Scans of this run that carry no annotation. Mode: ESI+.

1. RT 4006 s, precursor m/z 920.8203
619.6373   100 | 603.5690   90 | 577.6396   75 | 593.6045   38 | 605.6847   30 | 575.6827   30 | 857.8876   28 | 902.9473   26 | 903.9628   22 | 838.8533   20 | 621.7014   17 | 835.7900   17 | 618.6851   14 | 591.6373   13

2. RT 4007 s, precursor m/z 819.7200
184.0722   100 | 185.0759   24 | 186.0765   14 | 521.4418   7 | 522.4442   4 | 124.9991   4 | 547.4594   3 | 575.4949   3 | 520.4406   2 | 548.4591   2 | 95.0857   2

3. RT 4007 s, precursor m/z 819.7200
802.8073   100 | 801.8003   68 | 184.0388   40 | 521.5317   35 | 520.5225   27 | 575.6805   25 | 547.5366   24 | 576.5904   22 | 522.5747   19 | 601.5903   18 | 546.5820   16 | 548.5530   14 | 602.6320   13 | 185.0167   11

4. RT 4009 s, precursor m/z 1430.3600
853.5375   100 | 852.5844   79 | 1370.4310   28 | 1204.3854   25 | 1368.2983   20 | 1148.7247   20 | 609.6366   19 | 433.5232   18 | 514.5037   18 | 578.7261   16 | 579.6101   16 | 1293.9551   16 | 1186.2468   15 | 1270.4929   11

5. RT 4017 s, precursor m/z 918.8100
901.8187   100 | 619.5850   85 | 617.6010   59 | 603.5850   51 | 591.5931   34 | 873.7861   33 | 883.8186   32 | 577.5396   28 | 575.5585   22 | 621.5439   21 | 901.1509   20 | 605.6426   17 | 855.9108   17 | 623.6143   16

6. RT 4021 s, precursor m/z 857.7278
839.8383   100 | 840.7595   99 | 601.6079   71 | 716.7617   36 | 551.5848   26 | 575.6345   22 | 797.7610   22 | 600.6244   22 | 573.5984   21 | 838.7086   18 | 184.0211   16 | 770.4948   16 | 798.6398   15 | 822.8474   15

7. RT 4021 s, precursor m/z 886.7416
601.6075   100 | 869.8329   27 | 602.5906   24 | 603.6372   17 | 868.9554   16 | 851.8319   14 | 604.6389   14 | 867.9230   9 | 587.5675   7 | 629.6353   5 | 527.6288   5 | 630.7258   4 | 545.6612   4 | 575.5959   3

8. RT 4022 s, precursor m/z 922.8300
577.5997   100 | 837.7689   52 | 603.6307   50 | 575.5901   33 | 640.5647   33 | 605.6422   32 | 579.5901   28 | 859.8665   26 | 904.9099   21 | 639.6022   17 | 621.6483   14 | 620.6133   10 | 594.5970   9 | 642.6311   9

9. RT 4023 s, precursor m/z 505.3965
487.5119   100 | 283.0361   58 | 281.0781   37 | 417.0716   35 | 447.2556   22 | 488.3944   22 | 282.0747   20 | 460.3397   17 | 445.4146   15 | 459.5425   13 | 448.3584   12 | 497.0209   11 | 469.5081   10 | 223.1333   10

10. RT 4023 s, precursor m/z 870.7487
184.0721   100 | 275.1988   21 | 613.4761   12 | 319.2223   9 | 276.2019   7 | 185.0753   7 | 614.4785   7 | 247.2055   4 | 95.0854   3 | 578.5229   3 | 109.1006   3 | 124.9993   3 | 293.2083   3 | 179.1415   2

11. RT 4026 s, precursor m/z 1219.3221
459.2137   100 | 311.1163   85 | 355.2471   79 | 385.2347   68 | 313.1914   58 | 682.3319   54 | 980.7292   51 | 683.3178   48 | 1203.1545   47 | 430.0791   43 | 281.0723   43 | 1004.0186   42 | 356.1570   38 | 357.2071   37

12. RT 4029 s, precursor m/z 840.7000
495.5010   100 | 823.7843   23 | 780.7284   19 | 567.5283   11 | 623.5806   10 | 595.5525   10 | 311.2613   9 | 781.7107   7 | 655.6498   5 | 496.1049   5 | 293.2597   5 | 779.7524   2

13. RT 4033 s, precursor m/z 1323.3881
237.0776   100 | 1297.1844   23 | 238.0777   19 | 239.0770   8 | 1019.8929   7 | 223.0620   7 | 502.9657   7 | 697.0102   6 | 1026.5112   6 | 702.9272   6 | 505.3107   6 | 541.3613   6 | 427.8253   6 | 813.0335   6

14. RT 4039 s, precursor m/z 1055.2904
355.0685   100 | 149.0441   97 | 299.0605   86 | 221.0832   83 | 359.0268   62 | 281.0499   58 | 225.0419   58 | 356.0693   45 | 239.0943   44 | 341.0163   39 | 357.0663   35 | 285.0078   34 | 360.0283   28 | 300.0605   27

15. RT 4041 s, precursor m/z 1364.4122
1233.3348   100 | 780.8090   86 | 1301.3544   76 | 1309.2045   66 | 1193.9851   53 | 1203.4084   44 | 832.0649   43 | 451.0027   22

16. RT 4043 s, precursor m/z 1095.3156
1077.9518   100 | 1038.2643   59 | 720.7120   49 | 874.8126   44 | 1009.1606   40 | 933.7473   37 | 388.3674   31 | 615.8787   31 | 627.7574   29 | 394.3736   28 | 1049.6630   25 | 1052.9071   24 | 892.1516   21 | 865.9020   21

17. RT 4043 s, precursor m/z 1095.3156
1077.0305   100 | 1078.1370   45 | 1034.2930   38 | 1036.3829   27 | 836.7854   26 | 910.2151   20 | 575.6909   19 | 666.6448   19 | 1051.1664   19 | 437.1687   19 | 998.0575   18 | 787.7065   17 | 967.1366   17 | 683.5217   17

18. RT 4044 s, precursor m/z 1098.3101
1038.0912   100 | 852.8345   37 | 904.5713   36 | 701.8586   36 | 1052.1332   36 | 355.0643   34 | 785.6267   33 | 891.8182   33 | 1038.7587   32 | 1040.8993   31 | 633.6313   26 | 763.9038   26 | 908.0526   24 | 866.0992   23

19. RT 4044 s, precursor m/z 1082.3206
1065.0710   100 | 506.4582   43 | 1066.0876   36 | 429.1549   21 | 1038.1025   19 | 1047.1873   16 | 1007.8649   14 | 355.0607   13 | 1020.1445   12 | 914.7987   11 | 1023.2654   11 | 1021.1803   11 | 485.4326   10 | 863.8046   9

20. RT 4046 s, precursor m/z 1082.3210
1064.0884   100 | 1022.0753   42 | 1023.9371   38 | 1024.6958   36 | 506.5879   34 | 355.1141   30 | 1036.1390   29 | 1065.0903   28 | 1063.2783   27 | 924.0513   26 | 1046.1888   22 | 503.2707   21 | 937.8656   19 | 936.0712   17

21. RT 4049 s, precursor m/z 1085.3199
1067.2727   100 | 923.9014   90 | 1026.8793   64 | 1022.0750   63 | 1068.1423   57 | 1049.2419   41 | 1053.7218   40 | 603.6175   39 | 355.2245   39 | 620.7417   38 | 837.9695   37 | 967.7859   35 | 838.8972   35 | 896.1215   35

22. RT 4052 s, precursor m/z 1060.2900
149.0441   100 | 357.0659   78 | 221.0829   61 | 301.0569   60 | 361.0239   45 | 299.0600   45 | 225.0419   44 | 358.0661   44 | 223.0793   41 | 355.0687   40 | 356.0681   38 | 300.0602   34 | 222.0839   32 | 281.0504   31

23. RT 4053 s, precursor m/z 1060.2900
357.1249   100 | 358.1136   56 | 356.1355   51 | 431.1406   48 | 283.0606   43 | 355.1241   43 | 359.1073   40 | 432.1508   34 | 433.1461   30 | 505.1569   30 | 281.0410   29 | 507.1931   27 | 282.0594   26 | 1043.2306   25

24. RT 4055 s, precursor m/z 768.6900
495.4966   100 | 523.5343   95 | 522.5398   84 | 494.5075   73 | 551.5656   61 | 579.5885   57 | 497.5288   51 | 496.5174   45 | 550.5829   41 | 578.5909   34 | 468.4709   34 | 469.4839   31 | 751.7837   29 | 493.5150   23

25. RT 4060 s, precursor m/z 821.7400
549.5068   100 | 548.5182   61 | 550.5349   59 | 804.8584   30 | 803.7992   25 | 547.5192   16 | 577.6833   7 | 521.5952   6 | 578.5535   5 | 565.5474   4 | 522.5292   4 | 575.6268   4 | 576.5751   3 | 517.4971   3

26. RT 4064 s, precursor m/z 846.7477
184.0721   100 | 185.0762   11 | 186.0762   8 | 95.0850   8 | 575.4880   7 | 548.4691   6 | 576.5069   6 | 559.9735   5 | 350.0655   5 | 109.1007   5 | 583.5726   5 | 791.5284   5 | 359.0534   5 | 269.9132   4

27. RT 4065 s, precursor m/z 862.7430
577.5861   100 | 603.5945   37 | 575.5782   15 | 589.5610   8 | 845.8259   7 | 545.5256   4 | 827.8521   4 | 563.5926   4 | 578.5417   3

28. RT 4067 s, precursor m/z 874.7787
874.7739   100 | 569.4983   20 | 619.5273   13 | 570.5109   13 | 645.5688   13 | 593.5212   12 | 646.5658   11 | 617.4708   10 | 620.5214   10 | 594.5657   10 | 597.5442   9 | 618.5099   9 | 595.5120   8 | 598.5659   5

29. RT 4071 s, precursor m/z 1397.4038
1349.4497   100 | 1127.3027   20 | 849.7278   17 | 1380.5586   15 | 1350.2346   10 | 1144.2325   10 | 876.7610   10 | 1146.9655   9 | 1238.3777   5 | 1280.7603   5

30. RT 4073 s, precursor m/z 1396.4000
1347.3198   100 | 1360.4576   19 | 1378.2316   13 | 955.9456   11 | 1164.2109   10 | 821.7101   9 | 1066.1489   9 | 606.2408   9 | 1321.3405   8 | 459.2351   8 | 337.1282   5 | 977.4371   5 | 327.1177   5 | 1041.9854   4

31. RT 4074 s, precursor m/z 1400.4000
1351.4263   100 | 743.7878   29 | 1128.5459   24 | 753.6206   21 | 1276.4194   17 | 773.6184   17 | 1118.8019   16 | 653.2744   12 | 583.5566   8 | 1382.8962   7 | 1356.6829   7 | 831.9487   6 | 980.2640   4

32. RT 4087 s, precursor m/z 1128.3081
355.0679   100 | 221.0832   94 | 149.0442   89 | 299.0602   89 | 359.0268   79 | 225.0418   72 | 281.0497   61 | 341.0163   52 | 285.0078   47 | 356.0688   45 | 239.0936   44 | 360.0276   32 | 342.0173   25 | 300.0600   24

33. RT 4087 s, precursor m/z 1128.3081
355.0680   100 | 221.0831   84 | 359.0268   76 | 299.0603   71 | 149.0441   64 | 225.0417   56 | 281.0497   53 | 341.0162   51 | 239.0935   42 | 285.0082   41 | 415.0343   25 | 429.0863   20 | 344.9742   14 | 400.9824   14

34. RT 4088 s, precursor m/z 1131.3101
221.0830   100 | 149.0441   89 | 355.0681   77 | 225.0416   68 | 299.0602   67 | 359.0270   54 | 281.0497   53 | 239.0935   49 | 356.0691   48 | 357.0660   42 | 360.0270   41 | 285.0080   40 | 222.0829   34 | 341.0157   34

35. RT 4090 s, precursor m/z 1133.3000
431.0389   100 | 357.0277   99 | 355.0894   87 | 430.0640   84 | 432.1455   66 | 429.1438   62 | 356.0295   61 | 281.0770   45 | 433.1253   44 | 358.1143   41 | 283.0046   38 | 343.0497   37 | 340.9891   29 | 342.0098   28

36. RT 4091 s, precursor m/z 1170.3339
1152.5417   100 | 1134.1227   38 | 752.4739   24 | 1107.3625   21 | 1151.6029   21 | 715.8850   21 | 409.1669   19 | 830.6168   17 | 850.9392   15 | 1085.6464   15 | 1111.1244   14 | 1045.9131   14 | 1050.1992   14 | 981.0386   13

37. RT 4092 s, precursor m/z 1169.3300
1151.3583   100 | 1152.2202   37 | 1109.0066   36 | 1150.3127   26 | 1133.2166   24 | 1134.2134   24 | 638.5930   20 | 1106.3917   20 | 1023.1522   19 | 880.9714   18 | 1067.2290   18 | 1124.9619   17 | 996.9812   16 | 967.9860   16

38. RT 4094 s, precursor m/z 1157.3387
1097.8704   100 | 1140.7623   92 | 1113.3856   81 | 838.8647   77 | 1063.2446   58 | 565.4355   57 | 1094.9380   52 | 779.8793   44 | 958.0610   44 | 1023.5320   43 | 1028.0217   41 | 711.7154   39 | 976.0671   39 | 417.2557   37

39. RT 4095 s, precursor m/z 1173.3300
870.2737   100 | 1155.3193   100 | 1073.9513   85 | 958.7577   62 | 1050.1526   62 | 726.3123   58 | 1115.2662   57 | 1058.2369   56 | 865.8943   55 | 1137.8813   54 | 760.7347   51 | 1110.4073   48 | 493.3246   48 | 648.5413   45

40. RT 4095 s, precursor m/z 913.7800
896.8518   100 | 896.0170   17 | 853.9124   7 | 878.8020   7 | 602.6906   6 | 616.5640   6 | 601.6456   6 | 615.6320   5 | 614.5618   4 | 897.6190   4 | 613.5947   3 | 599.6233   3 | 895.0281   3 | 629.6083   3

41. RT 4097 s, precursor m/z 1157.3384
1140.1444   100 | 1094.0140   60 | 1066.2577   55 | 1021.1332   38 | 657.7882   36 | 845.9237   34 | 1138.7421   32 | 1122.2251   31 | 762.7581   30 | 708.9591   30 | 995.0625   29 | 858.0106   25 | 1111.6758   25 | 850.6401   23

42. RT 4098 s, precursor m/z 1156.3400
1138.1334   100 | 1139.0969   73 | 1120.8248   51 | 355.1335   48 | 1096.2010   29 | 1091.0288   27 | 1121.4866   24 | 429.0778   23 | 942.0381   21 | 1064.9474   19 | 1067.0505   14 | 1024.1000   14 | 978.9547   14 | 1095.1847   13

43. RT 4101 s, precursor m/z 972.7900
955.8976   100 | 627.6196   31 | 626.6005   29 | 675.6166   28 | 599.5853   28 | 625.5978   21 | 651.6132   16 | 650.5854   14 | 649.6106   12 | 673.5504   6 | 937.8617   6 | 955.2078   5 | 339.2905   5 | 699.6230   4

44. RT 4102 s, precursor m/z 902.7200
621.6163   100 | 622.5465   31 | 623.5774   8 | 619.7178   8 | 599.6838   8 | 600.6832   3 | 624.6044   3

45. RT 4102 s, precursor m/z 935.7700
918.8387   100 | 638.5916   18 | 602.5615   11 | 601.6669   11 | 650.5654   10 | 917.7947   10 | 588.6729   10 | 636.5717   9 | 875.8312   8 | 900.8463   8 | 637.6715   6 | 599.4810   6 | 635.6915   6 | 587.6136   5

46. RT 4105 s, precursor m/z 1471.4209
1423.5914   100 | 873.6515   71 | 1422.6926   39 | 899.7594   29 | 1148.2661   17 | 1210.3325   17 | 1454.5500   16 | 599.7816   10 | 849.6438   10 | 897.7236   10 | 749.9842   8 | 756.4823   5 | 1201.6835   4

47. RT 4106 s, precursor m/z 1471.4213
1422.7419   100 | 1200.4734   44 | 1421.2955   37 | 1285.5884   13 | 865.7531   13 | 1385.5798   12 | 1353.6172   11 | 1441.7345   10 | 312.1015   9 | 904.9658   8 | 459.2511   6 | 574.6703   5 | 1186.3887   4 | 829.0234   4

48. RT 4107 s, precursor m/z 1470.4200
1421.6017   100 | 1420.9532   92 | 1181.9946   15 | 1452.2014   14 | 1334.1359   13 | 911.6656   6 | 903.4340   6 | 1419.8336   4 | 871.8069   4

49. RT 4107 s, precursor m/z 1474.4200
1425.5687   100 | 873.4042   30 | 875.6724   25 | 1176.0090   22 | 1424.2805   14 | 601.4501   8 | 981.2516   8 | 1414.3447   7 | 1202.6125   7 | 956.2035   7 | 1203.5818   7 | 1260.1062   5 | 599.4694   3 | 756.2059   3

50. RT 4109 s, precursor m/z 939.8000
922.0073   100 | 657.5944   78 | 623.5405   71 | 659.4625   58 | 922.9397   42 | 879.8184   36 | 599.6340   22 | 880.8508   19 | 641.4248   15 | 683.6039   13 | 671.5944   11 | 601.5907   11 | 609.5738   10 | 655.6483   10

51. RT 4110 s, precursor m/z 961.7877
944.9792   100 | 926.9600   55 | 901.8269   29 | 903.9259   26 | 944.0608   20 | 925.8113   10 | 876.9009   7 | 664.7385   7 | 929.8629   6 | 614.5327   4 | 688.6389   4 | 599.5839   4 | 943.1230   4 | 898.0101   4

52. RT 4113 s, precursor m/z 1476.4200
875.6709   100 | 601.6215   66 | 874.9036   41 | 1427.5007   40 | 876.6195   33 | 873.3754   20 | 1421.9800   20 | 1179.7681   18 | 1205.4908   16 | 529.7042   15 | 625.5951   12 | 877.6235   11 | 850.6631   11 | 723.8918   11

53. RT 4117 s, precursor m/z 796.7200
550.6008   100 | 551.5837   93 | 523.5720   86 | 522.5939   83 | 524.5834   55 | 525.5714   42 | 549.6339   32 | 521.6088   30 | 496.5582   27 | 497.5512   21 | 779.8300   20 | 579.6177   18 | 578.6178   16 | 495.5328   11

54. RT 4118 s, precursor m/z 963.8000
947.0171   100 | 946.0514   100 | 928.9602   37 | 618.5990   34 | 602.5947   31 | 903.6948   21 | 601.6113   17 | 665.7380   13 | 600.6686   12 | 617.6769   12 | 641.5422   11 | 664.6176   11 | 904.8591   11 | 683.7783   9

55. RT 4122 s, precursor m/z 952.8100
624.5900   100 | 670.5892   95 | 623.5923   73 | 672.5591   63 | 669.5640   55 | 671.5837   37 | 648.5931   25 | 696.5879   16 | 647.5850   13 | 695.5663   9 | 602.6058   8 | 351.2385   8 | 934.9474   8 | 601.5997   6

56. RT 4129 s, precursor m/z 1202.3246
221.0831   100 | 355.0681   93 | 299.0603   92 | 359.0268   88 | 149.0441   84 | 225.0417   75 | 281.0497   66 | 341.0161   56 | 285.0082   45 | 239.0936   43 | 415.0346   32 | 429.0870   20 | 344.9745   20 | 167.0546   18

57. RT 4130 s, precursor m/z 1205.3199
429.0904   100 | 430.0926   94 | 431.1100   81 | 355.0547   73 | 356.0650   72 | 281.0599   65 | 503.1236   55 | 341.0105   54 | 504.1182   49 | 505.1094   47 | 357.0499   45 | 432.0362   37 | 342.0128   36 | 282.0440   32

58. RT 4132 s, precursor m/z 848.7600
577.5540   100 | 831.7911   99 | 576.5704   88 | 575.5717   67 | 549.5425   61 | 548.5298   50 | 551.5391   41 | 550.5615   41 | 574.5847   37 | 603.5831   32 | 602.5647   21 | 547.6320   19 | 813.8170   10 | 573.5289   10

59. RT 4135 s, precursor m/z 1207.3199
505.1793   100 | 430.1635   93 | 432.1999   92 | 280.9777   83 | 429.2121   82 | 431.2241   81 | 341.0255   78 | 356.2175   57 | 355.1690   52 | 506.2036   51 | 282.1184   49 | 504.2050   46 | 357.1806   45 | 283.0959   37

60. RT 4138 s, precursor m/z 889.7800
872.8655   100 | 854.9034   38 | 618.5540   37 | 619.5477   36 | 576.6874   29 | 609.6163   28 | 871.7992   24 | 590.6406   23 | 621.6460   23 | 607.6005   22 | 575.5198   21 | 573.5975   20 | 592.5342   17 | 633.5691   17

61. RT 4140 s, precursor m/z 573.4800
319.2650   100 | 263.2164   68 | 517.4752   57 | 237.2034   56 | 499.4834   56 | 311.2446   38 | 245.1918   28 | 337.2664   27 | 481.4842   21 | 135.0419   17 | 149.0873   16 | 219.1893   15 | 163.1030   15 | 555.4941   12

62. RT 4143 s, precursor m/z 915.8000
898.7509   100 | 855.7578   25 | 880.8456   13 | 616.5894   12 | 897.2166   11 | 603.6191   9 | 856.8893   8 | 870.9978   8 | 601.6489   7 | 857.7161   7 | 573.5421   7 | 615.6914   6 | 549.5663   6 | 635.7684   6

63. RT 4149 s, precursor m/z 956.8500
939.0082   100 | 577.5580   22 | 700.8068   21 | 920.9701   19 | 674.7629   17 | 576.6804   17 | 883.4567   16 | 896.9327   15 | 913.1252   13 | 575.6476   13 | 898.0323   12 | 881.2888   11 | 602.7684   11 | 939.9268   10

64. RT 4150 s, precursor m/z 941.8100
924.0287   100 | 685.6692   49 | 613.7119   47 | 576.5992   47 | 925.0463   44 | 575.6505   43 | 881.8097   37 | 602.6078   32 | 811.8585   32 | 906.1196   31 | 601.6523   30 | 687.6622   30 | 659.4882   30 | 880.0563   29

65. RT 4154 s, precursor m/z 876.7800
859.8434   100 | 578.5361   24 | 602.5603   22 | 577.5637   20 | 603.5997   19 | 579.5709   16 | 601.5991   16 | 597.5433   13 | 576.5633   12 | 621.5109   10 | 575.6821   9 | 841.8656   8 | 604.6013   6 | 580.6461   5

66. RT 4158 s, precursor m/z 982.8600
964.9819   100 | 964.2360   69 | 600.5825   44 | 601.6272   28 | 602.6965   27 | 599.6829   26 | 924.0314   24 | 576.5784   23 | 965.9039   22 | 702.6420   22 | 603.6663   21 | 925.1444   20 | 940.7056   18 | 923.1268   16

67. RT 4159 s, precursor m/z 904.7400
623.6550   100 | 621.7087   71 | 624.6069   31 | 622.6940   22 | 601.7222   9 | 625.6284   8 | 599.6831   6 | 647.6285   3 | 602.7239   3 | 597.6902   3 | 626.6323   3

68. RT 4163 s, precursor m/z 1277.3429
355.0744   100 | 429.1262   97 | 503.1620   63 | 341.0788   53 | 281.0162   46 | 430.1521   44 | 431.1791   43 | 356.1329   40 | 504.1521   34 | 505.2331   34 | 357.1502   28 | 342.0032   23 | 282.0620   19 | 343.0964   18

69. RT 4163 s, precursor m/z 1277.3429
355.0699   100 | 429.1177   92 | 281.0386   51 | 430.1216   48 | 503.1350   46 | 356.0334   45 | 504.0720   38 | 341.0487   36 | 341.9351   14 | 324.9730   14 | 282.0425   10 | 578.0746   10 | 327.0306   9 | 1244.1641   8

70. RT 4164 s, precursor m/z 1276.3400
355.0903   100 | 429.0910   99 | 503.1581   60 | 340.9805   47 | 281.0260   43 | 324.9449   15 | 415.0413   12 | 327.0391   10 | 266.9501   9 | 577.1626   8 | 1243.3776   6 | 1259.2761   6 | 369.1779   4 | 1242.5261   4

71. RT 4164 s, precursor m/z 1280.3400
355.0777   100 | 429.1174   84 | 357.1454   70 | 431.1425   68 | 356.0739   62 | 281.0322   54 | 430.1471   52 | 505.1501   43 | 504.1894   37 | 341.0368   34 | 503.2306   33 | 343.0556   28 | 432.0512   26 | 342.0819   23

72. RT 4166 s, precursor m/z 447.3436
289.0620   100 | 141.0859   69 | 307.1715   33 | 99.0726   14 | 148.9942   5

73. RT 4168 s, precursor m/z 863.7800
525.5443   100 | 846.8816   77 | 543.6259   46 | 564.6033   36 | 565.5831   36 | 577.6085   33 | 563.5859   33 | 590.6132   30 | 507.5233   29 | 603.6006   27 | 589.5748   26 | 261.2339   26 | 578.6510   25 | 604.6467   24

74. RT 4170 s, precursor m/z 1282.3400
431.1051   100 | 430.1063   86 | 356.2474   85 | 357.1564   84 | 1249.3412   63 | 281.1210   58 | 432.0383   57 | 433.1565   55 | 506.2330   47 | 429.1368   43 | 358.1655   43 | 282.2019   43 | 503.1510   40 | 355.1583   38

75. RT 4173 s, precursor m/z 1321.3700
1321.3811   100 | 1172.2676   53 | 1221.5656   37 | 1303.4968   30 | 371.4010   30 | 812.5402   30 | 914.0099   29 | 1224.2391   26 | 1285.6346   25 | 791.9917   22 | 996.3639   21 | 1043.8795   20 | 714.6366   20 | 927.1315   19

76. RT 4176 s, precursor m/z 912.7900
895.8875   100 | 615.5731   50 | 599.5629   33 | 613.6036   17 | 601.5944   9 | 877.8230   6 | 617.6122   4 | 603.5776   3 | 895.2635   3 | 627.5920   3

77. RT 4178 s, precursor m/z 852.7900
578.5987   100 | 579.5801   92 | 580.5629   90 | 552.5214   78 | 577.5697   65 | 551.5682   64 | 553.5514   59 | 835.8333   56 | 581.5961   51 | 597.5345   36 | 550.5500   33 | 571.5139   26 | 576.5999   26 | 606.6339   24

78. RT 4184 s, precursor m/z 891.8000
611.5653   100 | 623.5848   76 | 609.4553   71 | 875.0802   55 | 592.6207   53 | 621.6044   41 | 591.6952   35 | 576.7111   27 | 635.6282   27 | 618.5842   25 | 604.7341   23 | 589.6575   22 | 603.7793   20 | 590.5229   19

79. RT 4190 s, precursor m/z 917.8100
900.8821   100 | 618.6050   87 | 900.0128   55 | 601.6119   48 | 602.6201   46 | 660.7144   38 | 616.9961   34 | 858.8463   29 | 617.8796   26 | 577.6701   23 | 882.8339   23 | 857.8948   22 | 575.6559   20 | 661.7467   20

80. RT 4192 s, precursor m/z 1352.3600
429.0582   100 | 355.0312   95 | 340.9629   58 | 430.0651   55 | 503.1010   52 | 431.0403   46 | 280.9919   31 | 356.0314   31 | 357.0918   24 | 341.9264   23 | 505.1594   22 | 504.1414   20 | 1319.2794   16 | 326.9784   16

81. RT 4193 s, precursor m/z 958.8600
940.9368   100 | 576.6323   52 | 898.8560   47 | 578.6160   40 | 895.9940   33 | 575.4882   30 | 913.8676   28 | 577.6482   20 | 701.6973   19 | 309.2549   17 | 942.0018   17 | 630.6338   17 | 743.5576   16 | 916.8213   16

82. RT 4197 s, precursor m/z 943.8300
943.8181   100 | 926.1005   69 | 615.6344   39 | 884.8978   30 | 883.9274   28 | 687.5811   25 | 616.5008   19 | 617.5977   19 | 578.6387   18 | 614.6881   16 | 898.8336   16 | 926.7867   14 | 576.5774   14 | 603.5709   13

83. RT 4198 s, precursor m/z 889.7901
872.9103   100 | 592.7052   83 | 871.8018   73 | 590.6304   61 | 854.9232   59 | 602.7520   42 | 591.7201   38 | 603.6073   33 | 633.5507   32 | 601.6101   32 | 574.8363   29 | 618.6268   29 | 575.5875   25 | 579.6363   22

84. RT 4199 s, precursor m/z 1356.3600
432.3708   100 | 507.1026   67 | 359.0081   67 | 1023.8933   65 | 418.0289   51 | 1231.9928   44 | 890.1328   40 | 986.2471   35 | 579.4407   32 | 1012.7703   25 | 1076.0283   23 | 434.2631   22 | 955.6166   19 | 431.2627   19

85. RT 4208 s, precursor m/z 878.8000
861.8663   100 | 579.6064   78 | 604.6226   76 | 578.6058   68 | 605.6864   60 | 580.6337   52 | 577.5776   50 | 603.6234   49 | 581.6394   27 | 623.5925   20 | 602.6317   20 | 576.7163   19 | 597.5363   19 | 843.8628   17

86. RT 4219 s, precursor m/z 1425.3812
429.0631   100 | 430.2650   69 | 341.0092   50 | 355.1518   40 | 797.6581   29 | 505.2562   28 | 324.9411   26 | 414.9576   23 | 356.1141   22 | 1218.1469   16 | 1395.7454   13 | 578.2745   6 | 356.9296   5

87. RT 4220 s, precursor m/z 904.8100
887.9092   100 | 605.6598   35 | 603.6299   31 | 604.6471   29 | 623.6034   27 | 602.6022   23 | 606.6670   21 | 625.6266   20 | 607.6504   19 | 621.5358   13 | 649.6931   12 | 601.6267   12 | 631.6444   10 | 869.9224   10

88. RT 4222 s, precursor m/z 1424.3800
355.1868   100 | 429.1736   98 | 503.1552   70 | 341.0820   63 | 415.0560   34 | 1390.0032   33 | 369.1081   19 | 1357.9956   15 | 1364.6033   13 | 1170.8544   12 | 1272.0701   11 | 324.9613   11 | 327.0007   10 | 1037.5521   8

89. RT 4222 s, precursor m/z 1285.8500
924.0331   100 | 1268.3984   88 | 957.0513   83 | 1023.9734   73 | 1226.0928   67 | 1267.5669   66 | 1014.0231   65 | 702.8502   54 | 960.5271   53 | 1253.1364   24 | 431.1802   19

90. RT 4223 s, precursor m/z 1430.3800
369.7596   100 | 1371.8984   77 | 1019.2399   69 | 822.7695   69 | 1396.7810   44 | 806.3346   36 | 326.0689   35 | 507.2588   35 | 1242.3215   35 | 1398.3137   35 | 1258.2826   31 | 1212.0060   30 | 358.7863   29 | 343.1619   28

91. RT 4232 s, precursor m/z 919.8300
919.8329   100 | 639.6794   21 | 637.5345   21 | 623.6898   13 | 621.6102   7 | 901.7848   4 | 601.7002   4 | 603.6600   4 | 622.9788   4 | 902.9629   3 | 649.6756   3 | 615.6385   3 | 552.6649   3 | 599.6454   3

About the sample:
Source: Mus musculus
Mass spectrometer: LTQ Orbitrap Velos
Method: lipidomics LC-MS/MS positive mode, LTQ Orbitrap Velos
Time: 2 days
Material: lung
Dataset: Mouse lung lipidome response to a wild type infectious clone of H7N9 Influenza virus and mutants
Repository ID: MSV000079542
